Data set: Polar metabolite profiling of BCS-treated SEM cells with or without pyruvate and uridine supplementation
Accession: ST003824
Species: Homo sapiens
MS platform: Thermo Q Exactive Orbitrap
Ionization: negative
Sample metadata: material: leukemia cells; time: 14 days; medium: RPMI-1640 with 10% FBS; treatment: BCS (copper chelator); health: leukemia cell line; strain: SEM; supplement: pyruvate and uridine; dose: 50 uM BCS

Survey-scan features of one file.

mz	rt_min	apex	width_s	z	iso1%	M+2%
456.834	19.16	7.3e4	6	-	-	-
112.988	19.22	8.0e4	5	-	-	-
228.932	19.27	6.4e5	3	-	-	-
294.903	19.27	3.3e5	3	-	-	-
334.896	19.27	3.3e5	3	-	-	-
400.868	19.27	2.4e5	3	-	-	-
416.842	19.27	1.6e5	3	-	-	-
268.924	19.27	1.1e5	3	-	-	-
440.860	19.27	9.8e4	3	-	-	-
456.834	19.27	9.7e4	3	-	-	-
87.045	19.35	3.0e5	9	-	-	-
112.988	19.37	7.9e4	5	-	-	-
110.025	19.40	2.9e5	16	-	-	-
105.019	19.43	2.3e5	88	-	-	-
112.988	19.48	8.4e4	6	-	-	-
121.029	19.50	6.2e5	6	-	-	-
228.932	19.53	6.3e5	3	-	-	-
188.939	19.53	4.1e5	8	-	-	-
294.904	19.53	3.6e5	3	-	-	-
334.896	19.53	3.3e5	3	-	-	-
87.045	19.53	3.1e5	31	-	-	-
400.868	19.53	3.0e5	3	-	-	-
440.860	19.53	1.2e5	5	-	-	-
268.924	19.53	1.1e5	3	-	-	-
456.834	19.53	6.5e4	4	-	-	-
121.029	19.63	6.4e5	9	-	-	-
112.988	19.63	7.4e4	5	-	-	-
110.025	19.71	3.2e5	20	-	-	-
112.988	19.87	7.2e4	5	-	-	-
